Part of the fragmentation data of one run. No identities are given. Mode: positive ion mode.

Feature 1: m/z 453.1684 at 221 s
<mz>453.1681 451.2447 434.2682 414.2686 404.8480 368.1342 342.9684 313.2242 287.0030 242.8714 226.9568 214.9120 169.0527 162.9730 158.9257 140.9605</mz>
<RelativeIntensity>999 53 53 69 49 50 63 55 54 51 46 69 57 46 48 63</RelativeIntensity>

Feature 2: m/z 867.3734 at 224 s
<mz>456.1673 455.1677 454.1701 453.1670 437.1883</mz>
<RelativeIntensity>61 115 289 999 61</RelativeIntensity>

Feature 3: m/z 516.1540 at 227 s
<mz>512.4722 480.2499 448.9894 444.8577 441.2864 439.2009 438.1933 437.1928 435.0686 431.9979 405.0157 374.8852 295.8839 263.0432 247.0419 221.9859 207.0175 119.0848</mz>
<RelativeIntensity>56 62 57 56 40 59 228 999 104 83 65 69 57 67 67 61 61 62</RelativeIntensity>

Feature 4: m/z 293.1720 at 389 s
<mz>293.1726 291.1893 291.1652 287.1280 272.9314 249.9130 238.0909 233.1146 211.1013 181.0469 170.2063 170.0116 160.1315 158.9623 149.1285 101.9458 49.9318</mz>
<RelativeIntensity>999 64 65 82 73 52 77 54 52 122 58 71 123 74 79 52 54</RelativeIntensity>

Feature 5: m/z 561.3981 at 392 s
<mz>561.3937 559.3735 558.9406 558.3384 541.1202 507.8605 450.9952 296.2300 294.1758 293.1708 293.1346 291.2292 288.9241 285.1784 279.9028 267.1587 235.1365 195.0599 181.0450 46.9335</mz>
<RelativeIntensity>259 68 83 57 90 60 81 59 215 999 67 65 85 59 60 62 60 83 65 62</RelativeIntensity>

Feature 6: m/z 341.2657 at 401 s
<mz>341.2658 339.2524 339.1974 338.9958 317.1996 303.2489 301.1350 295.1990 294.8929 286.7436 282.3023 242.9460 207.1073 188.0692 184.7758 160.8534 47.0481</mz>
<RelativeIntensity>999 37 36 40 35 40 35 39 41 35 34 35 118 29 41 31 33</RelativeIntensity>

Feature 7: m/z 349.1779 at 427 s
<mz>349.1795 347.1874 347.1491 341.2865 326.1663 326.0333 325.8644 316.7746 305.0019 304.9034 304.2634 302.8927 300.9174 300.8866 282.9683 282.9030 270.3154 269.9117 266.9152 239.0907 237.1063 234.1673 220.9343 215.1078 207.1469 158.9635 153.0992 135.0506</mz>
<RelativeIntensity>999 180 125 68 71 68 73 72 69 107 71 114 99 132 83 91 72 75 76 71 116 79 105 91 73 71 80 94</RelativeIntensity>

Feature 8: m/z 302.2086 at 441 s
<mz>302.2088 297.8727 288.9378 283.2187 282.9058 282.0610 263.9089 226.9774 212.8945 190.0857 188.0988 140.1369 119.0804 102.1204</mz>
<RelativeIntensity>999 67 77 59 66 53 54 60 62 53 70 67 62 53</RelativeIntensity>

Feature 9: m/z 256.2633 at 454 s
<mz>256.2641 254.2481 254.0958 252.9424 250.9364 248.7218 240.1713 237.1759 232.0249 231.9370 231.0528 227.1817 224.7942 217.8748 214.0959 213.9261 212.2014 207.1811 196.9268 187.1886 165.8490 165.0528 153.0892 147.0552 143.1476 106.0924 90.9272 50.9977</mz>
<RelativeIntensity>999 23 26 26 35 26 24 33 27 26 26 32 24 32 26 23 34 24 30 26 33 38 27 24 28 27 33 24</RelativeIntensity>

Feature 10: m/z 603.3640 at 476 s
<mz>601.4503 584.7531 541.7917 530.8362 526.7949 488.4101 398.8952 391.2408 350.1820 348.2851 333.2160 332.1959 331.1840 325.7023 315.2012 314.1791 313.6998 313.1771 313.1325 312.2633 311.2512 310.2724 226.9477 177.1140 135.0526 134.9971 117.0887 59.9633</mz>
<RelativeIntensity>65 69 58 49 102 62 67 53 49 53 79 73 90 60 69 188 55 999 87 53 55 53 49 63 87 55 60 51</RelativeIntensity>

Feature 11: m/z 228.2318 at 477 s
<mz>228.2325 217.0185 211.0318 210.2606 210.2138 205.1123 194.1355 191.0449 189.2090 188.9887 186.9597 171.0121 168.1767 167.1407 163.9374 161.0655 159.9686 158.9659 145.9544 139.0977 130.9968 105.0352 95.0882</mz>
<RelativeIntensity>999 80 47 57 49 46 70 52 41 52 71 71 58 45 49 54 48 57 52 54 54 55 54</RelativeIntensity>

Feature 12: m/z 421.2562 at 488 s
<mz>421.2565 419.2673 402.4050 382.1885 381.0455 379.8421 376.8960 368.3482 346.2492 342.7068 291.9264 288.9216 284.7989 282.9010 267.2987 226.9538 223.9148 220.9259 216.9245 181.8064 173.0979 153.0530</mz>
<RelativeIntensity>999 103 35 41 32 37 32 37 33 34 39 65 35 35 41 31 39 31 73 40 35 43</RelativeIntensity>

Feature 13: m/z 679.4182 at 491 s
<mz>679.4168 677.4380 673.6187 643.8760 635.1589 631.7327 595.1708 584.2772 489.1188 447.9069 431.8207 357.1399 338.2193 301.2420 288.9180 282.3022 226.9329 163.1052 121.1002</mz>
<RelativeIntensity>999 127 61 86 59 59 64 66 61 66 69 59 85 66 76 78 68 71 66</RelativeIntensity>

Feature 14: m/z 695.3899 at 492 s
<mz>695.3919 693.4603 692.4541 691.4551 687.7263 654.8408 644.0933 629.1493 615.7776 606.0966 594.8068 582.7532 560.8669 522.4602 492.8905 441.8997 439.2721 424.8965 422.8969 420.8950 419.2663 419.1685 396.2407 288.9239 276.9342 226.9511 226.9089 158.9659</mz>
<RelativeIntensity>999 22 23 37 21 21 27 23 23 23 22 35 21 34 19 23 21 71 22 30 27 22 32 24 28 24 21 30</RelativeIntensity>

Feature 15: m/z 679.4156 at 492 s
<mz>679.4180 677.4706 677.4351 608.8976 592.9444 589.2718 523.5480 467.5393 466.5285 401.2295 401.1525 372.2163 332.1889 321.2425 270.9785 220.9319 161.0756</mz>
<RelativeIntensity>999 75 56 56 52 89 80 60 54 38 52 59 70 60 50 61 64</RelativeIntensity>

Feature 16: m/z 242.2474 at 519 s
<mz>242.2478 240.0484 222.1260 219.0254 169.0298 109.1045 97.0978</mz>
<RelativeIntensity>999 63 54 72 57 66 87</RelativeIntensity>

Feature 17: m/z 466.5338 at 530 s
<mz>466.5361 464.3991 464.3202 463.6746 447.8862 426.3134 410.8532 383.2246 288.9284 242.9213 242.2841 193.8751 189.0094 149.0921 127.0746 120.0971</mz>
<RelativeIntensity>999 55 57 58 55 60 63 95 71 57 60 60 87 57 60 84</RelativeIntensity>

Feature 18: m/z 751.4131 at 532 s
<mz>749.5350 724.7631 714.3846 713.3719 712.6781 712.3779 711.3776 710.3836 709.3759 693.3400 689.9417 672.2925 616.2919 615.0721 561.7446 531.7270 522.3879 521.2150 480.8182 467.5311 385.2299 363.1873 362.9029 330.9064 295.9394 106.9470</mz>
<RelativeIntensity>170 65 63 43 66 99 497 710 999 75 72 70 70 68 68 63 63 68 70 70 93 75 79 63 65 79</RelativeIntensity>

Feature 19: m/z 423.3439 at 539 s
<mz>423.3433 421.2258 420.9877 401.8582 395.2231 379.0203 377.8820 353.2802 346.3085 337.9595 337.1843 329.0730 325.2105 315.1964 313.1961 295.1927 290.9309 289.9202 288.9225 226.9478 221.9477 220.9286 216.9197 198.9568 158.9683 155.9838 142.0804 93.9427</mz>
<RelativeIntensity>999 37 29 27 37 31 26 38 27 28 29 26 35 26 32 35 36 29 110 31 34 37 29 31 33 34 35 29</RelativeIntensity>

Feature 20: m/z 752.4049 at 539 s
<mz>750.4268 724.5372 719.8680 713.4144 712.3781 711.3794 710.8720 710.3802 710.0922 709.3813 709.1750 703.1511 695.3423 693.3566 662.6509 647.5831 633.4346 546.7183 441.3058 415.1360 401.2281 392.2455 387.2124 349.2443 301.2074 285.1012 226.9571 158.9608</mz>
<RelativeIntensity>65 64 58 105 202 376 61 578 71 999 62 58 133 56 79 58 56 68 99 59 59 59 67 67 64 56 130 58</RelativeIntensity>

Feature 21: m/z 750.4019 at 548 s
<mz>750.4062 747.8603 713.4005 712.3804 711.3780 710.3824 710.1497 709.7679 709.3781 694.3724 694.3174 693.3459 691.7501 690.6356 689.3443 660.7047 655.3258 654.3186 604.8616 542.9177 522.1911 474.9611 472.4919 460.7683 449.1708 386.2296 371.2411 226.9480</mz>
<RelativeIntensity>188 75 128 301 864 342 75 72 999 131 72 135 75 74 74 93 100 86 75 72 70 70 72 75 68 74 70 121</RelativeIntensity>

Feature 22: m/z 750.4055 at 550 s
<mz>747.5759 713.3825 712.3798 711.3759 711.1741 710.4774 710.3844 709.3773 708.2103 695.3414 690.3170 672.7352 669.2863 652.3217 640.8189 556.2101 526.8452 523.3063 510.0066 472.9076 389.2082 387.2411 385.2315 370.8810 226.9486 195.1127 190.0091 174.9356</mz>
<RelativeIntensity>108 117 298 799 68 68 659 999 69 95 74 87 66 85 74 72 79 68 72 68 80 77 200 76 95 77 77 82</RelativeIntensity>

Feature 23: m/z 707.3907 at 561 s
<mz>707.3910 705.5101 705.4725 704.6017 704.4504 681.5609 649.4739 643.1090 642.3925 573.1556 555.1927 504.2391 502.8770 466.5329 437.1725 430.9239 430.8950 406.1909 399.2057 374.3236 371.1497 364.9263 340.8673 305.1721 236.1785 226.9500 144.0731 133.0550</mz>
<RelativeIntensity>999 88 52 53 58 52 49 50 49 51 50 62 49 62 58 60 46 45 49 45 46 47 44 56 44 100 62 65</RelativeIntensity>

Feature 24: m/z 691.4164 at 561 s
<mz>691.4192 686.3129 498.1795 490.8769 480.7787 455.0538 418.8183 407.1863 403.0003 391.2845 382.2939 367.9780 364.1815 362.9141 352.8867 336.9324 315.1365 273.0202 268.9708 229.0486 226.9530 221.9389 158.9655 158.8079</mz>
<RelativeIntensity>999 55 60 56 74 66 55 66 83 60 69 63 63 55 49 67 83 77 71 80 125 82 71 56</RelativeIntensity>

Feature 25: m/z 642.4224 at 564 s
<mz>642.4238 640.4395 639.9412 639.4047 638.3677 632.4252 623.8237 622.6959 616.3749 546.2946 489.8406 380.7933 335.3156 333.1761 332.1706 310.9213 304.1435 301.1244 288.9212 269.1370 263.1241 238.0109 226.9478 184.8947 177.1061 158.9683 144.0729 117.0930</mz>
<RelativeIntensity>999 220 97 113 67 65 70 65 76 73 70 72 75 84 65 75 64 65 67 105 69 65 73 64 64 73 89 65</RelativeIntensity>

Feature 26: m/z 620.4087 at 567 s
<mz>620.4114 618.4370 617.9369 617.4254 609.4225 581.3216 576.5139 570.5370 557.3885 547.0341 502.8761 424.9083 398.1877 302.0955 292.8960 288.9515 288.9278 276.1527 274.1291 254.1558 236.1720 235.1241 226.9522 177.1192 170.2009 158.9632 133.0846 119.0066</mz>
<RelativeIntensity>999 42 62 66 85 53 40 53 39 45 48 49 54 56 51 51 45 47 50 58 46 39 42 38 40 39 39 48</RelativeIntensity>

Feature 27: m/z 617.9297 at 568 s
<mz>617.9267 615.6039 614.4391 609.4159 605.0869 584.3796 559.5709 549.2241 544.8346 537.4502 523.5792 479.2997 416.9623 366.9016 336.9324 335.2097 301.1967 288.9278 273.1842 256.0918 242.9270 210.1160 158.9632 131.0718</mz>
<RelativeIntensity>999 526 513 513 526 408 605 473 539 460 526 460 579 486 460 513 473 500 565 460 697 749 592 579</RelativeIntensity>

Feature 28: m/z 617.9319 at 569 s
<mz>617.9286 615.3670 582.7717 559.3921 551.3438 550.3488 549.3387 479.8445 432.8672 388.4702 365.1957 268.9703 235.1302 226.9566 147.1154 106.9468</mz>
<RelativeIntensity>463 565 594 521 521 579 521 536 565 709 999 796 507 622 507 507</RelativeIntensity>

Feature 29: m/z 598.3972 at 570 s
<mz>598.3961 596.4321 596.3935 595.9120 595.8697 595.4154 594.5392 588.9041 587.9036 570.7844 560.8571 546.8062 529.2873 501.7968 461.2684 421.2242 395.2703 365.9111 362.9296 284.2749 226.9476 188.1017 158.9582</mz>
<RelativeIntensity>999 47 44 121 55 30 42 54 57 41 47 56 58 50 40 39 55 42 28 54 59 50 49</RelativeIntensity>

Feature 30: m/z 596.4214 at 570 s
<mz>596.4181 594.8596 593.3855 587.9060 587.3998 577.5371 563.5090 555.0418 548.2173 546.1409 539.3853 526.8770 524.8142 492.8845 463.3267 457.8510 456.8459 355.2615 320.8963 291.1616 235.1242 226.9447 219.1190 190.1380</mz>
<RelativeIntensity>999 432 542 592 493 493 678 604 456 456 432 580 444 542 505 469 555 580 456 456 542 456 629 518</RelativeIntensity>

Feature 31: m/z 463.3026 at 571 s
<mz>463.3021 459.3686 456.9659 450.2391 442.4395 430.3041 428.0653 418.0811 416.2478 415.8824 399.3407 350.1821 341.1464 340.8450 301.9366 285.2461 272.9247 270.3138 269.7872 242.2752 238.9084 226.9478 219.1015 212.2565 207.8778 203.8827 149.0895 141.0504</mz>
<RelativeIntensity>999 68 61 68 61 104 71 65 65 85 78 68 68 83 88 73 66 70 78 71 97 85 76 76 65 61 66 92</RelativeIntensity>

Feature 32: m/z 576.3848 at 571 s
<mz>576.3840 574.4588 574.3960 573.8701 573.4887 573.3538 573.3172 565.3724 526.8728 507.1389 442.8821 439.2553 425.1590 395.8445 381.1581 374.8857 373.1668 358.7477 338.2632 306.8918 244.9322 243.1445 238.9035 226.9460 220.9348 185.1573 182.9083 135.1013</mz>
<RelativeIntensity>999 75 142 83 122 122 75 97 132 71 83 89 93 91 87 87 81 77 97 79 75 81 103 107 79 87 73 118</RelativeIntensity>

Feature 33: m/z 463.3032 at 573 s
<mz>463.2972 461.4826 460.2948 442.1926 420.2000 418.4028 407.2624 378.2729 362.9215 361.2211 354.1374 353.2054 352.1701 297.0562 288.9349 284.7888 270.3367 262.9241 242.2818 223.0729 203.0397 68.0872</mz>
<RelativeIntensity>999 112 112 105 122 102 97 87 97 97 105 110 87 112 87 95 105 90 97 90 122 142</RelativeIntensity>

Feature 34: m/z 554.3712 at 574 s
<mz>554.3708 552.3651 551.6270 551.3520 551.3389 550.6338 543.8829 543.3632 517.5038 515.0167 509.9840 478.0806 420.8853 389.3416 359.7697 352.9022 350.8936 327.2089 314.1229 301.1761 298.1650 297.1280 272.7042 243.1722 216.9385 197.2256 158.9632 157.1018</mz>
<RelativeIntensity>999 93 98 57 97 75 66 68 59 72 56 53 62 54 66 60 53 66 62 78 76 57 63 81 66 63 54 65</RelativeIntensity>

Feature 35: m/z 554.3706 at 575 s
<mz>554.3708 552.4035 551.8874 551.3896 551.3457 543.8785 543.3803 529.2785 522.8877 521.3506 518.3240 499.1702 481.7564 473.7045 424.3100 315.1790 313.1362 298.1652 292.9133 285.9251 278.1775 233.1327 232.1266 226.9524 214.1541 210.1162 199.1224 139.1493</mz>
<RelativeIntensity>999 133 60 51 61 90 56 51 61 56 60 51 51 60 57 54 57 52 49 52 51 61 71 54 55 55 67 49</RelativeIntensity>

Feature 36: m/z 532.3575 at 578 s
<mz>532.3555 530.3816 529.5414 529.3735 528.4086 521.8549 521.3719 498.3032 489.8097 488.8587 465.2173 463.1940 425.8936 421.2513 399.9133 390.8432 356.8050 342.3382 329.2354 315.8502 307.2229 307.1531 258.9119 235.1303 199.1195 177.1113 173.1502 169.2001</mz>
<RelativeIntensity>999 101 62 72 37 36 45 34 38 49 30 36 37 34 34 36 49 45 42 42 45 53 42 45 51 41 40 40</RelativeIntensity>

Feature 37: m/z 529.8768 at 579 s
<mz>529.8773 528.3445 527.4117 527.3781 521.3635 477.3455 463.3225 425.3599 397.1084 386.7737 362.9174 358.2614 329.2249 294.9399 291.2125 233.1751 232.1400 219.0719 216.1420 183.0697 175.1436 173.0952 121.0606</mz>
<RelativeIntensity>999 380 362 352 790 333 362 523 333 409 428 457 285 390 561 457 466 457 362 352 418 390 504</RelativeIntensity>

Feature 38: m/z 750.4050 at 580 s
<mz>750.4041 713.3892 712.3826 711.4969 711.3801 711.2065 710.3869 709.3783 703.5031 695.3421 694.3562 693.3516 693.2542 655.3106 549.3368 548.5021 487.1911 441.2808 427.7773 425.4465 413.7464 383.8908 335.8846 306.9651 301.2110 283.2091 276.0440 247.0611</mz>
<RelativeIntensity>56 59 174 32 574 41 395 999 36 81 43 71 38 33 41 35 39 33 36 33 38 34 34 36 34 44 33 33</RelativeIntensity>

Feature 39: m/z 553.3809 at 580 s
<mz>553.3816 551.7090 551.6377 551.3506 550.6347 550.3962 550.3309 543.3869 505.1063 492.1298 489.1541 488.7888 475.1613 439.7603 407.2423 303.2523 279.1078 229.0816 177.1115</mz>
<RelativeIntensity>999 152 73 155 180 127 248 107 115 101 110 115 107 124 132 155 132 104 98</RelativeIntensity>

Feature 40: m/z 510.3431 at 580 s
<mz>510.3415 508.5883 499.3749 485.3409 469.8142 462.1627 439.1637 400.2521 394.7960 373.6960 343.1786 341.2384 337.1953 331.8517 314.2432 306.9037 306.8843 270.3237 220.9408 215.2010 184.8867 177.1142 158.9659</mz>
<RelativeIntensity>999 472 87 79 114 77 98 83 85 127 81 105 94 83 83 118 85 120 81 85 83 81 83</RelativeIntensity>

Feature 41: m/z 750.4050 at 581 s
<mz>747.8465 730.4159 713.3876 712.3826 711.3749 711.2548 710.3823 710.2626 709.3781 708.1936 707.9043 706.1632 694.1196 693.3426 668.2837 653.3264 632.4539 598.8964 594.9724 553.1034 529.8333 508.5971 505.1827 498.9129 470.9714 422.2059 295.0943 226.9505</mz>
<RelativeIntensity>35 41 80 201 444 34 463 34 999 34 35 39 37 98 37 55 55 40 38 44 35 47 35 35 38 34 49 66</RelativeIntensity>

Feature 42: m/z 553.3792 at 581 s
<mz>553.3816 551.6238 551.3366 550.9010 550.6908 550.6248 550.3537 546.2722 545.5328 543.3781 532.8519 513.7448 490.3304 489.1853 488.4549 488.1602 482.2551 420.8819 414.2043 379.2105 363.1873 295.1079 276.9609 243.1820 228.2301 212.0828 168.9546 158.9785</mz>
<RelativeIntensity>999 71 186 185 104 195 66 66 58 70 88 79 66 57 62 79 70 63 83 65 73 60 63 88 66 75 75 68</RelativeIntensity>

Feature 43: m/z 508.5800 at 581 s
<mz>508.5861 506.5723 505.5764 505.2767 499.8475 467.1653 461.7225 456.1457 443.8645 423.8760 422.3940 387.1737 375.1713 373.2040 364.2614 342.3462 336.7718 315.2532 306.8956 304.8997 288.9235 271.3195 256.3026 232.1352 221.1481 210.1280 188.0966 167.0894</mz>
<RelativeIntensity>999 161 188 175 218 240 214 227 183 201 175 209 161 175 227 157 183 170 183 270 257 179 161 436 175 253 236 222</RelativeIntensity>

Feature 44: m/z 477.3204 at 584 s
<mz>477.3183 474.3093 474.2584 440.1936 433.2148 380.1829 332.0650 232.7982 227.9590 154.0558 153.0583 144.0751 125.0654</mz>
<RelativeIntensity>999 76 58 65 52 52 55 55 63 70 70 76 60</RelativeIntensity>

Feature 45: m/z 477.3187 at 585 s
<mz>477.3199 475.4954 475.3991 475.3254 474.7796 474.3981 474.3090 461.9360 459.9235 451.4606 417.2975 398.8637 394.2070 389.7270 365.1912 292.8998 275.0925 267.8718 253.0799 247.0924 232.0887 174.8147 166.0898 154.0615 153.0553 152.9440 133.0848 113.9614</mz>
<RelativeIntensity>999 14 12 41 12 11 15 11 12 14 18 11 11 16 29 12 12 13 11 12 17 12 16 13 10 12 11 12</RelativeIntensity>

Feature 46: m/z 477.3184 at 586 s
<mz>477.3195 475.7946 475.3261 475.2800 474.8227 474.3285 473.4489 452.3361 448.2775 443.7297 436.4317 435.3597 401.1921 365.1935 350.8975 340.1545 329.2499 257.0675 253.0626 245.1035 235.1365 232.1431 209.0386 201.2343 201.1157 165.1295 153.0524 75.0195</mz>
<RelativeIntensity>999 29 47 25 24 26 28 31 27 26 35 27 32 48 24 25 25 26 28 25 27 27 25 24 27 30 44 29</RelativeIntensity>

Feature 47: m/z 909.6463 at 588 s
<mz>909.6464 905.6986 883.5819 841.7950 771.8578 770.8314 719.8403 702.8628 631.2549 614.2367 582.2191 581.1152 566.9012 538.2209 490.3160 481.5417 469.3693 416.7794 403.8190 378.8899 336.9500 303.0717 301.8983 298.9076 226.9513 159.9659 158.9627 76.9119</mz>
<RelativeIntensity>999 69 73 85 61 82 66 63 87 58 70 61 69 142 64 60 61 85 84 60 66 73 70 61 196 63 58 91</RelativeIntensity>

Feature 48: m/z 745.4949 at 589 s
<mz>745.4953 743.5159 719.8510 710.3898 709.3800 708.6282 708.5858 690.4420 686.6453 685.4724 685.4359 680.4689 665.4861 645.4821 562.3802 540.9133 494.8082 492.5485 413.2763 385.2445 379.2988 379.2290 291.2021 290.1469 272.9736 255.1626 213.0543 175.1303</mz>
<RelativeIntensity>313 68 77 101 999 74 74 72 70 121 77 70 68 74 99 72 81 66 68 105 72 68 88 90 66 92 75 94</RelativeIntensity>

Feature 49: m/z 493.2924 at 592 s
<mz>493.2929 491.3085 490.1282 471.7864 468.8148 460.2786 454.7847 453.7901 414.0548 391.2142 382.3955 379.2225 356.8961 313.8698 288.9180 283.0489 275.1821 272.3239 271.3215 270.8610 270.3143 263.1538 230.9202 226.9543 218.9164 214.1574 143.1360</mz>
<RelativeIntensity>999 70 70 57 70 62 104 75 78 62 54 56 59 78 50 67 56 68 68 64 56 57 54 65 68 64 70</RelativeIntensity>

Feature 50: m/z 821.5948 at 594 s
<mz>821.5909 819.5949 818.4984 787.4094 776.0300 750.5508 719.7776 695.7877 691.8508 595.7976 557.6996 548.8939 477.3146 465.2325 462.3212 430.2301 428.3209 366.2125 364.8769 362.9318 346.7866 307.9947 297.8149 289.9271 242.9246 226.9517 220.9379 141.8173</mz>
<RelativeIntensity>999 59 52 68 74 67 78 68 67 74 74 74 59 74 67 68 87 80 76 142 72 70 67 68 78 59 68 87</RelativeIntensity>

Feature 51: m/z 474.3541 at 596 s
<mz>474.3536 472.3412 471.3438 451.1562 432.0193 419.2745 417.2575 406.7486 403.7677 395.2787 392.8253 365.1924 360.1591 341.8269 336.9268 321.2568 305.1824 305.1334 296.2131 264.1390 250.0671 171.0613 158.9647 153.0572 147.1156 135.0528 125.0567</mz>
<RelativeIntensity>999 100 40 54 49 53 78 54 53 67 50 80 54 73 82 58 60 62 93 78 58 53 60 91 67 65 64</RelativeIntensity>

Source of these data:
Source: Cyanobacteria
Mass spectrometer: maXis
Preparation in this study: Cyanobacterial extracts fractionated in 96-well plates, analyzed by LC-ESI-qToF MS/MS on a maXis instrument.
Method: LC-ESI-qToF MS/MS, maXis
Project: Cyanobacteria
Accession: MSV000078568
